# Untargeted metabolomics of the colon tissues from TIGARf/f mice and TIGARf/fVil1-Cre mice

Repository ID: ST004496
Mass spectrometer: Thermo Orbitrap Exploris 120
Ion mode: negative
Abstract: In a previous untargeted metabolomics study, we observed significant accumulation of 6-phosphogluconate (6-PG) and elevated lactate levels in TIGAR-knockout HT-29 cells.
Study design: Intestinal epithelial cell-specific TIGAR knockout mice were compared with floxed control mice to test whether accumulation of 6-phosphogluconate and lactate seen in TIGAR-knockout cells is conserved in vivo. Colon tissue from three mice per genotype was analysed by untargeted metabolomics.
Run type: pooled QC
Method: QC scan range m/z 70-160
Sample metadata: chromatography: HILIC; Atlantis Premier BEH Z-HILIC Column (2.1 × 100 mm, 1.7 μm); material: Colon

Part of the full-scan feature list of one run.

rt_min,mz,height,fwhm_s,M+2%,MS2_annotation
1.82,135.0424,1.4e5,10,-,
1.83,128.0353,1.5e5,3,-,
1.83,126.9050,2.9e5,4,-,
1.84,141.0169,1.8e6,5,-,
1.85,89.0244,5.3e5,5,-,
1.85,88.0404,1.7e5,5,-,
1.87,80.0016,1.3e5,6,-,
1.87,120.0316,1.2e6,5,-,
1.87,93.0206,6.1e5,8,-,
1.91,126.9050,3.0e5,9,-,
1.91,85.0044,6.0e5,2,-,
1.92,84.9907,1.3e5,11,-,
1.93,117.0557,4.1e5,3,-,C5H9O3-
1.94,85.0043,7.7e5,3,-,
1.95,141.0169,1.9e6,7,-,
1.95,89.0244,6.0e5,6,-,
1.95,88.0404,1.8e5,6,-,
1.95,128.0353,1.6e5,3,-,
2.01,93.0206,5.8e5,3,-,
2.01,88.0404,1.8e5,2,-,
2.01,128.0353,1.6e5,4,-,
2.03,85.0043,6.3e5,5,-,
2.03,126.9050,2.9e5,5,-,
2.05,120.0316,1.2e6,8,-,
2.05,88.0404,1.9e5,1,-,
2.07,89.0244,6.4e5,10,-,
2.07,93.0206,6.1e5,8,-,
2.08,88.0404,1.9e5,4,-,
2.09,141.0169,2.1e6,10,-,
2.11,93.0206,6.2e5,2,-,
2.12,120.0315,1.1e6,2,-,
2.12,128.0353,1.7e5,4,-,
2.12,96.0203,1.5e5,2,-,
2.13,85.0044,5.9e5,2,-,
2.13,93.0206,5.9e5,3,-,
2.14,126.9050,2.8e5,4,-,
2.15,88.0404,1.9e5,3,-,
2.16,85.0043,6.2e5,2,-,
2.18,89.0244,6.7e5,2,-,
2.18,73.0295,1.3e5,9,-,
2.19,85.0043,6.5e5,2,-,
2.19,88.0404,1.9e5,4,-,
2.19,96.0203,1.5e5,4,-,
2.19,84.9907,1.3e5,2,-,
2.21,89.0244,7.1e5,4,-,
2.21,85.0043,6.8e5,2,-,
2.21,126.9050,2.7e5,8,-,
2.23,128.0353,1.7e5,2,-,
2.24,96.0203,1.6e5,5,-,
2.27,120.0316,1.2e6,10,-,
2.27,128.0353,1.7e5,3,-,
2.29,130.0873,6.2e5,4,-,
2.30,141.0169,2.2e6,10,-,
2.30,85.0043,6.4e5,3,-,
2.31,120.0315,1.2e6,3,-,
2.31,89.0244,7.3e5,4,-,
2.31,96.0203,1.7e5,2,-,
2.31,84.9907,1.3e5,2,-,
2.32,93.0206,6.3e5,11,-,
2.32,135.0424,1.4e5,6,-,
2.32,80.0016,1.3e5,9,-,
2.35,93.0206,6.3e5,2,-,
2.37,80.0016,1.3e5,1,-,
2.38,128.0353,1.9e5,7,-,
2.38,80.0016,1.4e5,5,-,
2.39,93.0206,6.3e5,3,-,
2.40,141.0169,2.2e6,2,-,
2.40,89.0244,7.6e5,2,-,
2.40,126.9050,2.5e5,5,-,
2.42,84.9907,1.3e5,7,-,
2.43,120.0315,1.2e6,5,-,
2.44,93.0206,6.2e5,5,-,
2.44,88.0404,2.0e5,5,-,
2.46,141.0169,2.3e6,5,-,
2.46,126.9050,2.7e5,6,-,
2.48,130.0873,3.3e5,3,-,
2.49,120.0316,1.2e6,3,-,
2.49,88.0404,2.0e5,3,-,
2.50,89.0244,8.0e5,5,-,
2.52,120.0316,1.2e6,8,-,
2.53,89.0244,7.9e5,1,-,
2.53,93.0207,6.4e5,3,-,
2.53,96.0203,1.6e5,3,-,
2.53,84.9907,1.3e5,3,-,
2.53,85.0043,6.1e5,6,-,
2.55,93.0206,6.2e5,6,-,
2.56,88.0404,2.1e5,5,-,
2.56,96.0203,1.5e5,5,-,
2.59,85.0043,6.4e5,3,-,
2.60,89.0244,8.5e5,5,-,
2.60,84.9907,1.3e5,2,-,
2.60,141.0169,2.4e6,5,-,
2.61,88.0404,2.0e5,2,-,
2.64,85.0043,6.5e5,4,-,
2.64,88.0404,2.1e5,6,-,
2.65,120.0315,1.2e6,5,-,
2.65,96.0203,1.7e5,4,-,
2.65,135.0424,1.4e5,5,-,
2.65,84.9907,1.3e5,8,-,
2.66,93.0206,6.6e5,7,-,
2.66,80.0016,1.3e5,10,-,
2.67,128.0353,2.0e5,16,-,
2.68,89.0244,8.7e5,6,-,
2.70,141.0169,2.5e6,5,-,
2.72,85.0043,5.9e5,3,-,
2.72,128.0353,2.2e5,7,-,
2.74,89.0244,8.9e5,2,-,
2.74,88.0404,2.1e5,3,-,
2.76,85.0044,6.4e5,3,-,
2.76,80.0016,1.3e5,6,-,
2.76,141.0169,2.5e6,5,-,
2.78,89.0244,2.1e6,2,-,
2.79,103.0401,3.7e5,3,-,
2.80,89.0243,6.8e6,1,-,
2.80,96.0203,1.7e5,5,-,
2.80,84.9908,1.5e5,4,-,
2.81,88.0404,2.3e5,15,-,
2.83,89.0243,8.0e6,2,1,
2.83,93.0206,8.6e5,7,-,
2.83,135.0424,1.6e5,7,-,
2.83,120.0315,1.6e6,8,-,
2.83,96.0203,2.2e5,4,-,
2.83,80.0016,1.8e5,5,-,
2.85,84.9907,1.8e5,6,-,
2.86,146.9659,2.6e6,158,-,
2.86,80.0016,1.8e5,5,-,
2.88,141.0169,2.5e6,5,-,
2.89,126.9050,2.7e5,12,-,
2.92,89.0244,3.8e6,7,-,
2.92,84.9907,1.5e5,17,-,
2.92,135.0424,1.5e5,4,-,
2.92,85.0043,6.1e5,9,-,
2.92,128.0353,2.2e5,10,-,
2.98,120.0315,1.3e6,1,-,
3.01,120.0316,1.3e6,6,-,
3.03,128.0353,2.2e5,5,-,
3.05,93.0206,6.9e5,3,-,
3.05,116.0717,3.3e5,3,-,
3.06,85.0043,7.7e5,6,-,
3.08,88.0404,2.2e5,9,-,
3.08,80.0016,1.5e5,9,-,
3.09,89.0244,1.5e6,2,-,
3.09,93.0206,6.5e5,2,-,
3.10,120.0316,1.2e6,2,-,
3.10,89.0244,1.5e6,1,-,
3.10,85.0043,6.9e5,5,-,
3.10,96.0203,1.7e5,2,-,
3.11,141.0169,2.8e6,15,-,
3.11,128.0353,2.2e5,4,-,
3.12,89.0244,1.4e6,3,-,
3.12,135.0424,1.4e5,3,-,
3.13,134.8946,1.5e5,6,-,
3.15,93.0206,6.5e5,6,-,
3.15,96.0203,1.7e5,3,-,
3.18,89.0244,1.4e6,7,-,
3.18,120.0316,1.2e6,6,-,
3.19,135.0424,1.4e5,14,-,
3.21,114.0561,3.3e5,3,-,
3.21,134.8946,1.5e5,3,-,
3.21,84.9907,1.4e5,3,-,
3.23,111.0200,1.5e5,41,-,
3.23,80.0016,1.4e5,2,-,
3.24,120.0315,1.2e6,4,-,
3.24,128.0353,2.4e5,9,-,
3.24,96.0203,1.7e5,5,-,
3.25,93.0206,6.6e5,11,-,
3.25,134.8946,1.5e5,3,-,
3.26,141.0169,3.0e6,8,-,
3.27,96.0203,1.7e5,2,-,
3.29,126.9050,2.6e5,22,-,
3.31,89.0244,1.3e6,7,-,
3.31,88.0404,2.2e5,9,-,
3.31,141.0169,3.1e6,6,-,
3.31,84.9907,1.3e5,3,-,
3.32,120.0316,1.2e6,7,-,
3.32,80.0016,1.4e5,9,-,
3.33,96.0203,1.7e5,4,-,
3.35,88.0404,2.2e5,4,-,
3.38,96.0203,1.7e5,4,-,
3.38,84.9907,1.4e5,4,-,
3.39,93.0206,6.6e5,4,-,
3.39,80.0016,1.4e5,2,-,
3.40,134.8946,1.8e5,9,-,
3.42,80.0016,1.4e5,4,-,
3.44,120.0315,1.2e6,6,-,
3.44,83.0251,5.3e5,49,-,C3H3N2O-
3.44,128.0353,3.2e5,16,-,
3.45,141.0169,3.2e6,5,-,
3.45,93.0206,6.3e5,3,-,
3.45,126.9050,2.7e5,4,-,
3.45,88.0404,2.2e5,8,-,
3.48,96.0203,1.7e5,4,-,
3.49,134.8946,1.9e6,1,-,
3.49,92.9280,3.0e5,1,-,
3.49,94.9250,2.1e5,1,-,
3.49,104.0128,1.6e5,4,-,
3.50,144.8663,2.2e5,2,-,
3.51,120.0315,2.4e6,4,-,
3.51,153.8685,4.1e5,3,-,
3.51,96.9221,2.4e5,1,-,
3.51,118.0159,1.8e5,9,-,
3.51,98.9490,1.6e5,9,-,
3.51,143.8685,1.6e5,3,-,
3.51,134.8947,1.2e7,3,35,
3.51,135.8948,1.4e6,2,34,
3.51,93.0206,1.3e6,2,-,
3.51,155.9111,7.3e5,2,68,
3.51,132.9003,6.7e5,3,-,
3.51,119.9470,6.2e5,3,-,
3.51,130.9922,4.0e5,3,-,
3.51,128.8922,2.5e5,2,-,
3.51,121.9441,2.4e5,2,-,
3.51,80.9652,2.4e5,2,-,
3.51,145.0268,1.7e5,11,13,
3.52,116.9286,5.0e5,41,-,
3.52,80.0016,3.3e5,2,-,
3.52,134.0472,3.2e5,42,-,C5H4N5-
3.52,96.0203,3.1e5,3,17,
3.52,84.9907,2.5e5,4,-,
3.52,117.0207,2.0e5,5,-,
3.52,132.8679,1.9e5,3,-,
3.53,120.0316,2.5e6,5,2,
3.53,83.0251,4.0e5,2,-,C3H3N2O-
3.53,155.8656,2.5e5,3,-,
3.53,144.8664,2.1e5,2,-,
3.53,121.0156,1.8e5,2,-,
3.53,146.0346,1.7e5,7,7,
3.53,104.0129,1.6e5,4,7,
3.53,74.0247,1.3e5,8,-,
3.54,88.0404,2.2e5,5,-,
3.54,121.9441,2.0e5,3,-,
3.55,141.0169,3.3e6,4,-,
3.56,83.0251,5.4e5,4,-,C3H3N2O-
3.57,85.0043,6.3e5,3,-,
3.59,141.0169,3.3e6,2,-,
3.61,120.0316,1.2e6,8,-,
3.61,80.0016,1.4e5,8,-,
3.64,83.0251,5.3e5,7,-,C3H3N2O-
3.64,141.0169,3.4e6,5,-,
3.64,146.9659,2.5e6,12,-,
3.64,84.9907,1.5e5,8,-,
3.66,96.0203,1.7e5,2,-,
3.67,93.0206,6.6e5,7,-,
3.68,134.8946,2.2e5,4,-,
3.69,85.0043,6.4e5,7,-,
3.69,96.0203,1.7e5,2,-,
3.70,135.0424,1.4e5,16,-,
3.71,120.0316,1.2e6,4,-,
3.71,111.0200,1.6e5,10,-,
3.71,84.9907,1.3e5,4,-,
3.74,89.0244,1.0e6,4,-,
3.74,88.0404,2.1e5,3,-,
3.75,85.0043,8.3e5,10,-,
3.75,141.0169,3.6e6,5,-,
3.75,156.9908,9.8e5,3,5,
3.75,83.0251,6.8e5,2,-,
3.75,134.0472,3.5e5,19,-,C5H4N5-
3.75,119.0170,2.0e5,2,-,
3.77,83.0251,6.4e5,2,-,
3.78,141.0169,3.4e6,2,-,
3.78,126.9050,3.3e5,12,-,
3.78,88.0404,2.0e5,3,-,
3.81,89.0244,1.0e6,5,-,
3.82,120.0315,1.1e6,5,-,
3.82,96.0203,1.5e5,2,-,
3.84,83.0251,6.1e5,5,-,
3.84,80.0016,1.3e5,7,-,
3.86,141.0169,3.3e6,3,-,
3.87,88.0404,2.0e5,6,-,
3.88,126.9050,2.6e5,15,-,
3.88,128.0353,2.0e5,2,-,
3.89,85.0044,6.2e5,3,-,
3.91,83.0251,5.6e5,7,-,
3.92,120.0316,1.2e6,5,-,
3.92,93.0206,6.4e5,9,-,
3.92,96.0203,1.6e5,2,-,
3.94,134.8946,2.2e5,7,-,
3.94,88.0404,1.9e5,2,-,
3.95,120.0315,1.2e6,2,-,
3.96,96.0203,1.6e5,4,-,
3.97,89.0244,9.4e5,6,-,
3.97,93.0206,6.4e5,4,-,
3.97,83.0251,5.4e5,2,-,
3.97,88.0404,1.9e5,3,-,
3.98,141.0169,3.3e6,2,-,
3.99,134.8946,2.4e5,3,-,
4.02,124.0073,2.8e6,1,-,C2H7NO3S [M-H]-
4.02,135.0424,1.4e5,7,-,
4.03,145.0142,5.4e5,2,-,C5H5O5-
4.04,93.0206,1.3e6,4,-,
4.04,79.9573,8.8e5,2,-,
4.04,134.8946,7.6e5,2,-,
4.04,96.0203,2.9e5,3,19,
4.05,124.0073,2.4e7,3,5,C2H7NO3S [M-H]-
4.05,125.0107,5.5e5,3,-,
4.05,136.8916,2.5e5,2,-,
4.05,118.0159,1.9e5,6,-,
4.05,125.0068,1.7e5,3,-,
4.06,120.0316,2.4e6,5,-,
4.06,79.9573,8.2e5,2,-,
4.06,80.0016,2.8e5,5,-,
4.06,135.0424,2.4e5,3,-,
4.06,84.9907,2.4e5,3,-,
4.06,121.0156,1.8e5,6,-,
4.06,145.0267,1.7e5,4,-,
4.06,144.0315,1.5e5,6,-,
4.06,88.0403,2.2e6,3,-,
4.06,89.0244,9.5e5,1,-,
4.06,104.0128,1.7e5,4,-,
4.07,88.0404,2.6e6,2,-,
4.08,93.0206,1.3e6,7,-,
4.08,83.0251,5.8e5,24,-,
4.08,141.0169,3.0e6,4,-,
4.08,128.0353,2.2e5,13,-,
4.10,118.0159,1.5e5,7,-,
4.11,120.0315,1.3e6,5,-,
4.11,84.9907,1.3e5,4,-,
4.12,96.0203,1.8e5,5,-,
4.14,89.0244,8.8e5,2,-,
4.15,141.0169,3.1e6,5,-,
4.16,88.0404,3.0e5,2,-,
4.17,96.0203,1.6e5,2,-,
4.19,116.9285,4.5e5,27,-,
4.19,134.8946,2.5e5,4,-,
4.20,89.0244,8.7e5,6,-,
4.21,88.0404,2.9e5,5,-,
4.22,141.0169,5.7e6,4,-,
4.23,146.9659,4.7e6,72,-,
4.25,141.0168,1.4e7,4,1,
4.25,120.0315,1.6e6,2,-,
4.25,93.0206,8.2e5,7,-,
4.25,119.0170,3.2e5,2,-,
4.27,85.0043,8.5e5,18,-,
4.27,134.0472,3.1e5,31,-,C5H4N5-
4.27,96.0203,2.2e5,7,-,
4.27,80.0016,1.9e5,7,-,
4.27,84.9907,1.7e5,8,-,
4.27,89.0244,8.0e5,1,-,
4.28,126.9050,3.3e5,27,-,
4.28,88.0404,2.3e5,4,-,
4.28,135.0424,1.6e5,8,-,
4.33,134.8946,2.3e5,2,-,
4.35,89.0244,8.2e5,3,-,
4.36,96.0203,1.5e5,3,-,
4.37,88.0404,2.2e5,1,-,
4.41,88.0404,2.1e5,3,-,
4.41,96.0203,1.6e5,3,-,
4.43,89.0244,8.1e5,3,-,
4.44,120.0315,1.1e6,6,-,
4.44,134.8946,2.8e5,7,-,
4.48,96.0203,1.6e5,5,-,
4.49,74.0247,3.5e5,2,-,
4.50,88.0404,2.2e5,6,-,
4.51,134.8946,2.7e5,2,-,
4.51,112.0518,7.3e5,4,-,
4.51,85.0044,4.2e5,4,-,
4.51,74.0247,3.2e5,2,-,
4.54,120.0315,1.1e6,10,-,
4.54,145.0618,6.0e5,4,1,Glutamine; C5H10N2O3 [M-H]-
4.54,127.0513,1.5e5,4,15,C5H7N2O2-
4.55,93.0206,6.1e5,11,-,
4.55,128.0353,2.2e5,11,-,
4.55,89.0244,7.9e5,3,-,
4.56,96.0203,1.6e5,5,-,
4.60,88.0404,2.1e5,8,-,
4.62,89.0244,8.2e5,3,-,
4.65,141.0169,2.4e6,2,-,
4.65,134.8946,3.7e5,8,-,
4.65,96.0203,1.5e5,4,-,
4.67,120.0315,1.1e6,2,-,
4.67,93.0206,5.9e5,2,-,
4.67,88.0403,2.1e5,2,-,
4.68,141.0169,2.4e6,2,-,
4.68,89.0244,8.1e5,2,-,
4.69,83.0251,5.7e5,31,-,
4.70,83.0251,5.6e5,2,-,
4.70,134.0473,2.8e5,2,-,C5H4N5-
4.71,88.0404,2.0e5,4,-,
4.72,89.0244,8.0e5,2,-,
4.74,126.9050,2.6e5,18,-,
4.75,89.0244,7.8e5,1,-,
4.76,93.0207,5.4e5,4,-,
4.76,128.0353,1.9e5,6,-,
4.78,141.0169,2.3e6,5,-,
4.81,88.0404,2.1e5,4,-,
4.82,120.0315,1.1e6,6,-,
4.83,93.0206,5.5e5,4,-,
4.83,96.0203,1.5e5,7,-,
4.84,134.8946,3.5e5,4,-,
4.87,141.0169,2.1e6,7,-,
4.88,89.0244,7.8e5,6,-,
4.88,83.0251,5.4e5,3,-,
4.89,88.0404,1.9e5,6,-,
4.91,85.0043,5.0e5,16,-,
4.91,128.0353,1.9e5,7,-,
4.94,93.0206,5.5e5,4,-,
4.95,120.0315,1.0e6,5,-,
4.95,134.8946,3.5e5,6,-,
4.95,96.0203,1.5e5,5,-,
4.96,85.0043,4.6e5,4,-,
